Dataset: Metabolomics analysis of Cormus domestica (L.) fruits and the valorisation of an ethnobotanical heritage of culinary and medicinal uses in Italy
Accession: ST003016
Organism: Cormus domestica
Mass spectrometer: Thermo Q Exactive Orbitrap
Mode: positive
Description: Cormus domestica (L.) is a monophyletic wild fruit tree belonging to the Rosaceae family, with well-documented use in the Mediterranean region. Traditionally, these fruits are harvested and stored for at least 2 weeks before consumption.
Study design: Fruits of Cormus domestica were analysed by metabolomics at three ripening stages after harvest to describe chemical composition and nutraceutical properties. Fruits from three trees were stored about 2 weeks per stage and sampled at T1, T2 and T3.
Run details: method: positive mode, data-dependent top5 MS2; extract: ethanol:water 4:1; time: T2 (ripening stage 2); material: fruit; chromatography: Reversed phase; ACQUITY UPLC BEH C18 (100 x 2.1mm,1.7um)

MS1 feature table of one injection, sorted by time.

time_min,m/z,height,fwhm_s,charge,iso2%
11.06,409.271,6.9e6,4,1,6
11.06,455.268,6.3e6,3,1,-
11.06,430.389,4.1e6,3,-,-
11.06,259.190,3.0e6,3,-,-
11.06,432.368,2.2e6,3,-,-
11.06,143.070,1.7e6,3,-,-
11.06,402.358,1.5e6,3,-,-
11.06,101.060,1.2e6,4,-,-
11.06,273.206,1.0e6,2,-,-
11.06,493.313,7.8e5,6,-,-
11.06,115.075,7.3e5,5,-,-
11.10,536.612,2.2e6,3,1,-
11.10,548.613,8.9e5,3,-,-
11.11,449.289,6.4e6,3,1,-
11.11,487.245,1.1e6,2,-,-
11.11,141.958,1.0e6,9,-,-
11.19,203.049,2.0e6,11,-,-
11.20,324.326,4.5e6,3,-,-
11.20,346.308,2.9e6,3,-,-
11.22,205.057,1.4e6,144,-,-
11.22,162.992,9.5e5,14,-,-
11.23,141.958,1.1e6,6,-,-
11.26,334.308,2.0e6,2,-,-
11.26,312.326,1.8e6,2,-,-
11.26,831.574,7.2e5,7,1,-
11.27,478.389,2.0e6,8,1,-
11.27,457.271,1.8e6,7,1,-
11.27,464.373,1.6e6,10,1,-
11.31,905.756,1.0e6,26,-,-
11.32,579.423,1.8e6,3,-,-
11.32,206.071,1.6e6,178,-,-
11.34,186.045,9.3e5,191,-,-
11.34,433.330,7.2e5,7,-,-
11.35,162.991,8.6e5,4,-,-
11.36,455.313,3.2e6,7,1,-
11.38,203.043,7.5e5,21,-,-
11.39,203.043,8.0e5,37,-,-
11.41,145.049,2.5e6,6,-,-
11.44,141.958,1.1e6,4,-,-
11.48,887.730,8.7e5,8,1,-
11.49,427.378,6.8e6,2,1,-
11.49,465.334,2.4e6,3,-,-
11.49,444.404,1.7e6,2,-,-
11.49,472.436,1.5e6,6,-,-
11.51,162.991,1.0e6,10,-,-
11.51,203.045,8.7e5,16,-,-
11.51,517.347,7.4e5,6,-,-
11.55,469.328,3.1e6,3,1,-
11.55,447.344,2.9e6,6,1,-
11.55,149.006,7.2e5,18,-,-
11.56,719.462,9.8e5,7,1,-
11.57,394.346,3.3e6,2,-,-
11.60,441.333,1.9e6,2,-,-
11.67,225.034,1.8e6,156,-,-
11.67,271.040,6.7e5,149,-,-
11.68,135.003,8.2e5,151,-,-
11.68,172.988,7.1e5,77,-,-
11.69,141.958,1.0e6,16,-,-
11.69,619.527,8.2e5,5,-,-
11.71,149.023,1.5e6,15,-,-
11.73,469.328,1.3e6,3,-,-
11.73,149.019,7.4e5,11,-,-
11.75,610.184,4.9e6,2,-,-
11.76,141.958,9.9e5,7,-,-
11.76,149.007,8.5e5,18,-,-
11.77,645.542,1.6e6,6,1,-
11.79,162.991,9.7e5,17,-,-
11.79,659.521,7.5e5,6,-,-
11.80,149.006,8.6e5,30,-,-
11.80,203.043,8.2e5,25,-,-
11.81,203.045,7.9e5,18,-,-
11.83,145.049,2.2e6,17,-,-
11.84,203.049,2.0e6,29,-,-
11.87,657.506,1.0e6,6,1,-
11.88,861.657,4.8e6,10,1,18
11.94,203.062,6.7e5,17,-,-
11.96,684.202,2.0e6,3,1,-
11.98,141.958,8.9e5,12,-,-
12.00,149.023,1.6e6,8,-,-
12.00,162.991,1.1e6,13,-,-
12.04,637.368,7.2e6,3,1,-
12.04,585.355,5.0e6,5,1,-
12.04,592.456,4.9e6,3,1,-
12.04,620.488,2.3e6,3,1,-
12.04,631.351,1.9e6,3,-,-
12.04,305.138,1.7e6,3,-,-
12.04,705.356,1.3e6,3,-,-
12.04,959.657,1.2e6,3,1,-
12.04,325.203,1.1e6,3,-,-
12.04,337.164,9.2e5,3,-,-
12.04,939.688,8.2e5,3,-,-
12.06,513.370,3.8e6,3,-,-
12.06,722.526,3.1e6,3,1,-
12.06,663.453,2.9e6,3,1,-
12.06,492.441,1.8e6,3,-,-
12.06,736.542,1.4e6,3,-,-
12.06,708.511,1.2e6,3,-,-
12.06,475.414,8.8e5,3,-,-
12.08,634.876,9.4e5,97,-,-
12.09,149.023,1.7e6,22,-,-
12.10,141.958,8.5e5,4,-,-
12.12,120.102,9.1e5,129,-,-
12.14,145.049,1.8e6,4,-,-
12.14,116.982,8.2e5,35,-,-
12.16,141.958,9.0e5,10,-,-
12.16,149.006,8.6e5,17,-,-
12.16,203.043,7.6e5,13,-,-
12.22,149.006,9.3e5,38,-,-
12.22,149.018,6.8e5,16,-,-
12.25,172.988,7.2e5,23,-,-
12.26,187.057,1.1e6,130,-,-
12.26,387.057,8.4e5,128,-,-
12.27,108.081,7.9e5,127,-,-
12.29,242.284,1.6e6,133,-,-
12.29,695.461,7.4e5,6,1,-
12.31,201.037,1.7e6,189,-,-
12.31,203.043,7.7e5,26,-,-
12.35,899.709,1.0e6,11,1,-
12.37,145.049,1.6e6,11,-,-
12.37,157.047,8.1e5,142,-,-
12.37,149.018,7.6e5,14,-,-
12.39,103.131,1.4e6,135,-,-
12.39,227.954,1.1e6,107,-,-
12.41,304.300,2.2e6,8,-,-
12.41,162.991,1.3e6,46,-,-
12.41,237.146,9.8e5,130,-,-
12.41,353.145,8.0e5,129,-,-
12.41,332.331,6.8e5,19,-,-
12.42,171.099,3.3e6,127,1,-
12.42,297.196,1.3e6,144,-,-
12.43,231.047,8.7e5,159,-,-
12.45,236.071,1.7e6,131,-,-
12.45,229.141,8.1e5,143,-,-
12.46,213.146,1.8e6,158,-,-
12.46,145.049,1.7e6,5,-,-
12.47,197.078,9.7e5,129,-,-
12.47,86.096,9.5e5,128,-,-
12.49,75.100,1.3e6,122,-,-
12.49,141.958,7.8e5,13,-,-
12.50,492.884,1.7e6,103,-,-
12.50,167.031,1.0e6,378,-,-
12.50,327.178,8.9e5,126,-,-
12.51,204.957,1.5e6,118,-,-
12.52,203.043,8.1e5,32,-,-
12.55,141.958,7.8e5,5,-,-
12.59,131.162,1.3e6,164,-,-
12.59,183.063,8.7e5,115,-,-
12.60,225.109,1.7e6,161,-,-
12.60,181.083,9.9e5,149,-,-
12.60,172.987,7.1e5,11,-,-
12.60,209.078,7.0e5,128,-,-
12.62,239.125,1.7e6,130,-,-
12.64,241.141,1.3e6,129,-,-
12.64,149.018,7.9e5,17,-,-
12.65,288.922,7.3e6,114,-,-
12.65,217.104,2.2e6,129,-,-
12.65,341.157,9.6e5,128,-,-
12.65,199.094,7.3e5,123,-,-
12.69,548.503,4.5e6,3,1,-
12.69,294.939,4.2e6,110,-,-
12.69,576.535,2.6e6,3,1,-
12.69,560.503,1.3e6,3,1,-
12.69,475.414,1.2e6,4,-,-
12.69,107.049,8.8e5,3,-,-
12.69,702.863,7.4e5,105,-,-
12.71,116.143,3.8e6,138,-,-
12.71,149.023,1.6e6,21,-,-
12.71,641.511,8.3e5,6,-,-
12.73,380.875,1.4e6,87,-,-
12.73,272.944,1.2e6,118,-,-
12.75,362.926,4.0e6,111,-,-
12.75,430.913,3.4e6,110,-,-
12.75,498.901,1.9e6,109,-,-
12.75,253.141,1.7e6,125,-,-
12.75,168.996,1.6e6,86,-,-
12.75,566.888,1.3e6,107,-,-
12.75,216.922,1.1e6,113,-,-
12.75,628.858,8.3e5,100,-,-
12.75,242.925,6.8e5,69,-,-
12.76,356.909,2.8e6,110,-,-
12.77,450.859,7.4e5,95,-,-
12.79,200.134,1.1e6,84,-,-
12.79,80.948,7.5e5,92,-,-
12.80,215.125,7.5e5,131,-,-
12.81,551.443,7.3e5,4,-,-
12.81,382.872,7.2e5,83,-,-
12.84,211.094,1.1e6,149,-,-
12.85,141.958,1.4e6,20,-,-
12.86,255.156,1.7e6,128,-,-
12.86,304.894,8.4e5,71,-,-
12.86,236.907,8.0e5,23,-,-
12.88,173.078,2.6e6,131,-,-
12.88,217.068,1.2e6,122,-,-
12.88,174.061,8.3e5,92,-,-
12.89,560.871,1.1e6,104,-,-
12.90,424.896,2.3e6,104,-,-
12.90,173.042,1.6e6,148,-,-
12.90,448.863,1.5e6,60,-,-
12.90,203.043,7.0e5,24,-,-
12.92,185.115,5.1e6,127,-,-
12.92,157.083,4.8e6,128,-,-
12.92,281.048,3.2e6,127,-,-
12.92,129.030,2.0e6,87,-,-
12.92,239.161,1.7e6,129,-,-
12.93,859.641,1.3e6,7,1,-
12.93,305.157,8.4e5,131,-,-
12.94,137.066,3.0e6,84,1,22
12.96,261.131,1.4e6,154,-,-
12.96,237.109,1.1e6,131,-,-
12.96,133.030,7.1e5,14,-,-
12.98,201.109,2.6e6,115,-,-
12.98,149.006,1.3e6,11,-,-
12.99,105.040,4.9e6,86,1,16
12.99,119.019,3.8e6,67,1,-
12.99,102.009,1.8e6,62,-,-
12.99,141.088,1.2e6,110,-,-
12.99,145.954,1.1e6,21,-,-
12.99,418.879,1.1e6,20,-,-
12.99,245.115,8.1e5,139,-,-
13.01,151.045,4.9e6,85,1,-
13.01,184.973,4.5e6,104,-,-
13.01,312.888,3.5e6,113,-,-
13.01,244.901,2.8e6,112,-,-
13.01,314.885,2.2e6,101,-,-
13.01,486.867,7.5e5,42,-,-
13.02,142.035,6.7e6,86,1,16
13.02,152.947,5.8e6,103,-,-
13.02,161.029,3.3e6,81,-,-
13.02,350.892,1.7e6,9,-,-
13.02,249.045,1.3e6,131,-,-
13.02,151.081,1.3e6,77,-,-
13.02,376.855,8.4e5,13,-,-
13.03,130.987,6.6e6,6,-,-
13.03,246.944,4.9e6,8,-,-
13.03,282.905,2.2e6,8,-,-
13.03,246.898,1.8e6,112,-,-
13.03,374.859,1.3e6,15,-,-
13.03,310.867,1.2e6,11,-,-
13.03,248.896,1.1e6,95,-,-
13.03,110.009,1.0e6,51,-,-
13.03,140.961,8.0e5,17,-,-
13.03,510.833,7.8e5,12,-,-
13.03,442.846,7.4e5,17,-,-
13.03,279.093,7.1e5,134,-,-
13.05,131.961,4.7e6,21,-,-
13.05,214.917,2.1e6,8,-,-
13.05,278.970,1.8e6,8,-,-
13.05,316.884,1.4e6,69,-,-
13.05,203.058,1.3e6,13,-,-
13.05,203.061,8.4e5,19,-,-
13.05,210.936,7.8e5,14,-,-
13.06,102.970,5.5e6,17,-,-
13.06,88.991,5.4e6,16,-,-
13.06,162.991,3.1e6,12,-,-
13.06,149.007,2.5e6,11,-,-
13.06,191.022,1.8e6,15,-,-
13.06,308.868,1.7e6,11,-,-
13.06,117.982,1.5e6,25,-,-
13.06,88.952,1.2e6,14,-,-
13.06,338.897,7.4e5,16,-,-
13.06,223.049,7.0e5,15,-,-
13.06,136.035,6.8e5,36,-,-
13.07,70.980,6.8e6,15,-,-
13.07,121.017,6.6e6,17,-,-
13.07,238.884,4.0e6,10,-,-
13.07,119.055,2.7e6,77,-,-
13.07,172.986,1.7e6,12,-,-
13.07,163.027,1.6e6,15,-,-
13.07,131.001,1.2e6,14,-,-
13.07,153.043,1.2e6,25,-,-
13.07,235.085,1.2e6,15,-,-
13.07,617.511,1.1e6,5,-,-
13.07,190.038,1.0e6,14,-,-
13.07,186.981,1.0e6,17,-,-
13.07,141.138,9.6e5,112,-,-
13.07,195.017,9.4e5,15,-,-
13.07,428.829,8.3e5,8,-,-
13.07,364.861,6.9e5,8,-,-
13.07,112.007,6.8e5,14,-,-
13.07,188.991,6.8e5,11,-,-
13.08,274.906,6.4e6,11,-,-
13.08,130.987,6.2e6,12,-,-
13.08,131.975,3.3e6,16,-,-
13.08,294.877,2.8e6,11,-,-
13.08,306.871,2.8e6,13,-,-
13.08,132.983,2.3e6,17,-,-
13.08,240.881,2.3e6,10,-,-
13.08,116.982,2.2e6,14,-,-
13.08,123.983,2.2e6,16,-,-
13.08,122.096,2.0e6,33,-,-
13.08,409.271,1.7e6,13,-,-
13.08,107.960,1.5e6,13,-,-
13.08,136.954,1.5e6,16,-,-
13.08,127.964,1.5e6,17,-,-
13.08,242.880,1.4e6,10,-,-
13.08,337.900,1.2e6,10,3,-
13.08,170.978,1.1e6,14,-,-
13.08,256.894,1.1e6,10,-,-
13.08,837.657,9.2e5,11,1,-
13.08,209.033,9.1e5,12,-,-
13.08,923.744,8.8e5,5,-,-
13.08,585.355,8.5e5,12,-,-
13.08,290.918,8.3e5,10,-,-
13.08,152.008,7.9e5,7,-,-
13.08,863.671,7.8e5,7,-,-
13.08,157.002,7.7e5,14,-,-
13.08,849.693,7.1e5,7,-,-
13.08,464.791,7.1e5,5,-,-
13.08,324.217,7.0e5,14,-,-
13.08,366.859,6.8e5,5,-,-
13.08,149.972,6.8e5,12,-,-
13.08,258.891,6.7e5,9,-,-
13.10,129.980,7.5e6,16,-,-
13.10,205.987,3.8e6,14,-,-
13.10,306.932,3.5e6,11,-,-
13.10,429.240,2.2e6,14,1,-
13.10,141.956,2.1e6,12,-,-
13.10,143.997,1.8e6,13,-,-
13.10,208.940,1.5e6,16,-,-
13.10,162.005,1.4e6,15,-,-
13.10,190.979,1.3e6,11,-,-
13.10,110.978,1.2e6,11,-,-
13.10,279.911,1.1e6,11,-,-
13.10,339.899,9.9e5,10,-,-
13.10,201.006,9.9e5,16,-,-
13.10,288.956,9.6e5,10,-,-
13.10,322.905,9.4e5,11,-,-
13.10,907.771,9.0e5,15,1,-
13.10,159.990,8.5e5,17,-,-
13.10,124.972,7.7e5,20,-,-
13.10,142.956,7.5e5,7,-,-
13.10,281.907,6.7e5,9,-,-
13.10,279.039,6.7e5,14,-,-
13.11,200.973,6.7e6,11,-,-
13.11,122.975,6.3e6,16,-,-
13.11,155.029,5.1e6,9,-,-
13.11,205.005,4.6e6,11,-,-
13.11,134.958,4.2e6,14,-,-
13.11,288.989,4.1e6,11,-,-
13.11,202.970,4.0e6,12,1,66
13.11,98.959,3.8e6,13,-,-
13.11,207.002,3.1e6,11,-,-
13.11,168.947,2.5e6,12,-,-
13.11,199.011,2.5e6,14,-,-
13.11,290.986,2.3e6,11,-,-
13.11,128.989,2.0e6,12,-,-
13.11,297.049,1.8e6,11,-,-
13.11,118.964,1.8e6,14,-,-
13.11,209.000,1.7e6,11,-,-
13.11,292.985,1.6e6,11,-,-
13.11,267.039,1.6e6,15,-,-
13.11,247.012,1.5e6,14,-,-
13.11,179.978,1.4e6,15,-,-
13.11,178.910,1.2e6,22,-,-
13.11,110.923,1.2e6,13,-,-
13.11,335.904,1.2e6,7,-,-
13.11,208.011,1.2e6,12,-,-
13.11,167.963,1.1e6,13,-,-
13.11,424.834,9.1e5,7,-,-
13.11,124.976,8.0e5,14,-,-
13.11,138.989,7.9e5,18,-,-
13.11,192.976,7.6e5,7,-,-
13.11,99.960,7.3e5,12,-,-
13.12,96.962,5.8e6,12,-,-
13.12,160.960,5.5e6,12,1,64
13.12,121.987,4.9e6,16,-,-
13.12,192.008,3.7e6,12,-,-
13.12,643.527,3.5e6,4,1,-
13.12,159.982,3.4e6,12,-,-
13.12,296.874,3.0e6,10,-,-
13.12,184.985,2.5e6,15,-,-
13.12,108.926,2.2e6,12,-,-
13.12,286.883,1.8e6,10,-,-
13.12,262.916,1.7e6,12,-,-
13.12,334.894,1.4e6,10,-,-
13.12,300.869,1.3e6,10,-,-
13.12,426.831,1.1e6,9,-,-
13.12,286.959,1.0e6,12,-,-
13.12,320.905,9.3e5,11,-,-
13.12,180.909,9.1e5,13,-,-
13.12,291.005,9.1e5,12,-,-
13.12,152.008,8.9e5,4,-,-
13.12,89.961,8.9e5,14,-,-
13.12,169.960,7.8e5,11,-,-
13.12,290.878,7.7e5,9,-,-
13.12,112.975,7.6e5,11,-,-
13.12,170.096,6.7e5,108,-,-
13.13,143.950,7.6e6,12,1,25
13.13,153.948,7.6e6,13,-,-
13.13,143.959,5.0e6,15,-,-
13.13,127.034,3.5e6,10,-,-
13.13,298.872,2.6e6,9,-,-
13.13,149.023,2.4e6,26,-,-
13.13,149.018,1.9e6,9,-,-
13.13,318.909,1.9e6,10,-,-
13.13,172.971,1.8e6,12,-,-
13.13,259.066,1.7e6,21,-,-
13.13,170.944,1.5e6,12,-,-
13.13,659.500,1.2e6,3,-,-
13.13,174.967,1.1e6,12,-,-
